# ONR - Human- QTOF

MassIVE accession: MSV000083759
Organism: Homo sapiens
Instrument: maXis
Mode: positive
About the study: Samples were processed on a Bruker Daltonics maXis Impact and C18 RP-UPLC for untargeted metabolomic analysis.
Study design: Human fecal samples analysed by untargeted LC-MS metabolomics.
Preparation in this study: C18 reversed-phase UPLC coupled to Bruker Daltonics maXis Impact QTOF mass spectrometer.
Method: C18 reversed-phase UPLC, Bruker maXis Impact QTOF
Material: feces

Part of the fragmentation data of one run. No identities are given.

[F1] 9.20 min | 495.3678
495.3659;100, 493.3582;27, 492.4533;6, 492.3369;8, 239.1311;7, 193.0826;6, 167.1023;7, 161.1303;6, 153.0867;7, 149.0553;6, 125.0576;7

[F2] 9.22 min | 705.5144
705.5132;100, 703.4387;5, 702.4533;1, 663.4466;1, 545.3716;1, 319.2295;1, 184.0723;2, 151.1131;1

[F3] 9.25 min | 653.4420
653.4393;100, 651.4161;47, 650.9203;4, 650.4316;24, 633.4487;4, 620.3908;3, 465.3336;9, 363.2174;3, 363.1819;4, 319.2279;4, 281.1349;5, 251.0868;5, 211.0929;12, 205.0831;4, 147.1176;3, 109.1016;5

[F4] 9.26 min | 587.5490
587.5511;100, 585.4122;6, 585.3766;11, 585.2833;3, 584.8809;2, 584.3751;3, 427.3522;3, 335.1947;2, 317.1709;2, 315.1605;2, 261.1485;6, 239.2330;2, 228.1326;2, 161.1326;2

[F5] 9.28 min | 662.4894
662.4911;100, 660.5641;5, 660.4474;24, 659.4474;53, 605.4142;5, 524.5093;10, 477.3291;6, 450.3290;5, 409.1820;6, 363.2187;6, 349.2717;6, 333.1728;6, 311.2936;20, 311.2531;5, 306.1754;9, 305.1801;7, 211.1032;5, 165.0524;5, 156.1071;5, 123.0412;6

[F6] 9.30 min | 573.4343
573.4344;100, 571.4161;3, 571.3663;5, 556.4108;1, 321.1693;1, 313.2841;1, 311.3024;2, 237.1116;1, 181.0818;2, 175.1510;1, 83.0800;1

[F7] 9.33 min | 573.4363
573.4365;100, 571.3721;8, 352.2591;5, 239.2400;4, 195.1011;5, 149.0952;4, 123.0405;6

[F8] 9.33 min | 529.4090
529.4080;100, 527.3356;2, 526.3767;2, 483.3451;2, 207.1360;2, 207.1018;2, 201.1609;2, 189.1605;2, 177.1295;3, 151.1110;2, 147.1176;2

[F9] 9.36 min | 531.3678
531.3680;67, 529.4077;100, 529.3543;17, 487.3234;4, 417.2749;4, 387.2503;5, 233.1135;6, 197.0785;5, 195.0990;7, 151.1125;5, 123.1169;6, 123.0383;5

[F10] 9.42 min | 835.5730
835.5749;100, 833.5394;22, 833.5011;17, 832.5518;19, 753.0012;7, 752.4972;10, 665.5147;5, 592.5367;7, 575.5217;16, 574.5165;58, 507.3583;5, 348.2904;13, 285.0207;4, 283.0186;26, 191.1031;5, 125.0572;5

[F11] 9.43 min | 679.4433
679.4422;100, 677.4387;11, 676.4918;3, 676.4536;3, 506.3599;1, 505.3499;8, 493.3503;1, 492.3385;2, 491.3339;9, 489.3509;1, 483.3670;2, 469.3556;1, 451.3390;1, 424.2020;1, 423.2016;8, 349.2116;1, 306.1936;1, 251.1304;1, 235.0941;1, 233.1577;1, 227.1238;1, 213.1108;1, 211.0927;2, 197.0786;5, 175.0957;1, 171.1055;1, 157.0837;1, 151.1468;1, 125.0943;1, 97.0994;1

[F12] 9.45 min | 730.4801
730.4784;100, 728.4658;3, 727.4909;8, 727.4318;6, 674.4675;2, 461.2452;2, 417.2303;2, 415.2826;2, 335.1802;2, 293.2132;2, 251.1269;3, 233.1156;2, 221.1104;2, 207.0955;3, 197.0786;2, 191.1015;3, 184.0740;7, 175.1167;2

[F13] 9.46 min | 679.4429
679.4431;100, 677.4791;17, 677.4335;12, 677.3486;2, 676.4572;6, 676.4044;2, 675.4534;2, 509.3817;2, 507.3562;2, 506.3538;4, 505.3512;11, 503.3204;2, 492.3407;4, 491.3359;8, 483.3774;3, 424.2092;2, 423.2042;12, 347.2227;2, 335.1845;2, 319.1880;2, 311.2965;3, 251.1264;2, 237.1190;2, 235.0956;2, 227.1293;4, 217.1278;2, 216.9225;2, 213.1148;2, 211.0944;6, 209.0795;2, 197.0754;5, 171.0996;2, 125.0953;2

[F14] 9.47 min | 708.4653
708.4667;100, 706.4686;8, 705.4660;17, 705.4054;3, 705.3398;2, 704.5095;2, 647.4432;2, 645.4490;2, 635.4146;2, 633.3981;2, 561.4101;2, 549.3711;2, 534.5319;2, 531.3691;3, 505.3499;2, 449.3176;3, 295.1492;2, 213.1135;2, 211.0884;2, 193.1217;2, 125.1285;2

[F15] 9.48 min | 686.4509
686.4525;100, 684.4540;3, 683.4617;6, 496.3657;1, 449.3213;1, 401.2371;1, 401.1809;1, 387.2511;3, 387.2169;2, 319.1894;1, 265.1331;1, 233.0738;2, 227.1267;6, 221.1142;1, 213.1097;2, 207.1036;2, 189.1097;2, 171.0952;1, 165.0865;1, 153.0933;2, 141.0891;1, 137.0583;1, 125.0930;1, 123.0457;1, 109.0997;2, 89.0602;2

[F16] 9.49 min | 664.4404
664.4397;100, 662.5884;3, 662.4674;6, 661.5806;1, 661.4726;18, 523.3675;2, 417.2296;1, 409.2635;1, 387.2466;4, 311.2972;7, 307.1509;1, 253.1375;1, 211.0898;2, 209.0765;1, 184.8905;1, 183.0942;1, 177.1133;1

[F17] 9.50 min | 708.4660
708.4631;100, 706.4692;45, 706.3754;5, 705.4578;89, 704.4893;5, 673.4234;6, 647.4316;4, 566.5517;5, 531.3574;4, 387.2504;10, 381.1958;4, 319.2422;5, 313.2692;4, 305.2220;5, 237.1124;5, 227.1226;5, 123.0818;5

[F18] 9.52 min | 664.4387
664.4386;100, 662.5914;2, 662.5402;1, 662.4609;5, 661.4677;11, 547.3564;2, 494.4893;1, 387.2447;1, 345.1364;1, 312.3005;1, 311.2941;7, 223.0962;1, 211.0946;1, 184.8902;2, 151.0729;1, 123.0787;3

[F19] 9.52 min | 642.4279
642.4253;100, 640.4710;2, 640.4262;1, 639.4550;5, 639.3940;1, 587.5447;1, 387.2519;4, 345.2014;1, 318.1724;1, 317.1711;5, 313.2701;1, 312.2970;2, 283.2625;2, 209.0789;1, 165.0901;1, 153.0898;1, 133.0850;1, 123.1158;1

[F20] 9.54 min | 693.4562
693.4586;100, 691.4449;43, 690.4650;5, 664.4391;2, 506.3519;4, 505.3507;15, 503.3336;2, 483.3751;2, 438.2198;2, 437.2148;10, 435.1999;4, 249.1079;2, 227.1265;3, 211.0933;7, 209.0780;8, 193.0825;2, 171.0993;1, 125.0948;2, 109.1014;2

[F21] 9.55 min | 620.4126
620.4131;100, 618.5311;1, 618.4374;6, 617.4368;9, 558.0193;13, 541.0126;5, 540.0073;42, 494.0020;1, 478.9962;2, 477.9906;17, 475.9971;6, 457.9823;3, 455.9900;9, 415.9726;5, 413.9748;6, 393.9731;6, 391.9826;2, 371.9733;2, 353.9546;3, 351.9600;4, 347.2207;2, 332.9581;2, 331.9552;2, 311.9452;1, 289.9402;3, 269.9377;2, 248.9791;2, 206.9666;1, 186.9661;2, 181.0816;2, 168.0003;1, 125.9907;2

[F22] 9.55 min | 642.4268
642.4270;100, 640.4251;2, 639.4506;4, 639.3954;4, 349.2763;2, 343.2310;1, 318.1754;2, 317.1738;15, 312.2973;1, 293.1390;2, 284.2696;3, 283.2599;4, 242.8493;1, 207.0983;2, 195.1014;2, 181.0841;3, 169.0463;1, 127.0756;1, 123.0795;1, 123.0402;2, 115.0754;1

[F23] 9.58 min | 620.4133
620.4117;100, 618.4495;8, 617.4411;14, 602.0234;2, 559.0144;2, 558.0173;16, 541.0131;7, 540.0083;54, 478.9959;3, 477.9891;21, 475.9931;13, 463.3353;2, 457.9835;3, 455.9866;12, 449.3291;2, 416.9608;2, 415.9753;10, 413.9775;6, 394.9659;2, 393.9685;15, 373.9659;2, 371.9661;3, 353.9572;3, 351.9641;4, 347.2197;3, 333.9517;3, 331.9560;7, 329.9615;2, 293.1732;2, 291.9391;2, 291.1959;2, 290.9249;3, 289.9439;6, 287.9461;2, 269.9344;2, 245.9345;3

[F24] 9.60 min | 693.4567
693.4576;100, 691.4620;13, 690.4750;5, 634.1610;1, 633.4376;1, 633.1498;2, 507.3573;1, 506.3567;4, 505.3509;18, 503.3291;1, 491.3766;1, 484.3717;1, 483.3723;2, 438.2193;2, 437.2164;9, 435.2079;1, 401.2332;1, 397.2173;1, 357.2760;1, 347.2189;2, 311.2855;1, 265.1055;1, 249.1098;3, 227.1262;5, 211.0940;7, 209.0764;1, 195.0994;1, 189.1082;2, 179.0715;1, 171.1030;2, 163.1446;1, 151.1130;1, 125.0956;3, 123.1142;1, 97.1015;1, 95.0843;1

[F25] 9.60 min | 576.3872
576.3854;100, 574.3868;4, 573.4113;3, 517.3951;1, 449.3208;2, 277.1413;1, 264.1635;1, 263.1647;3, 233.0781;1, 215.1251;1, 211.0985;1, 197.0765;1, 111.0741;1

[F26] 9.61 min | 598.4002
598.3991;100, 596.4341;3, 596.3826;2, 595.4077;5, 284.2646;1, 283.2625;4, 266.1463;1, 251.1240;1, 200.9514;2, 185.1169;2, 177.1081;1, 173.0920;2, 167.1041;2, 153.0909;1

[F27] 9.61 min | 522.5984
522.5999;100, 520.4886;5, 520.3708;6, 519.3615;6, 295.1530;3, 237.1063;3, 123.0388;2

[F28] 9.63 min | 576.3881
576.3863;100, 574.4144;5, 573.4582;2, 573.4138;5, 573.3796;5, 508.3665;2, 507.3669;2, 405.2252;2, 321.1664;2, 317.1686;2, 275.1624;2, 249.1083;2, 233.1152;1, 223.0960;2, 213.1257;2, 208.1438;1, 177.1097;2, 123.0371;1

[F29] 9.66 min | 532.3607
532.3602;100, 529.3530;4, 511.4043;2, 341.3022;6, 275.1642;2, 263.1622;2, 249.1106;3, 245.1370;5, 228.1293;3, 227.1281;12, 197.0789;2, 189.1115;3, 184.8872;2, 179.0648;2, 171.1019;3, 163.0707;2, 135.0792;3, 125.0951;7, 98.1028;2, 97.0977;3

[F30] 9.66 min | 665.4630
665.4604;100, 663.9491;2, 663.4769;21, 662.9434;3, 662.5810;4, 662.4421;11, 592.4716;2, 573.3684;2, 506.3500;4, 505.3496;4, 477.3586;9, 455.3745;3, 410.2189;2, 409.2626;2, 409.2183;8, 387.2421;2, 325.1696;2, 313.2713;2, 312.2964;3, 311.2930;9, 235.1304;2, 212.0975;2, 211.0941;8, 184.8855;2, 153.0054;2, 149.0972;2, 143.1033;2
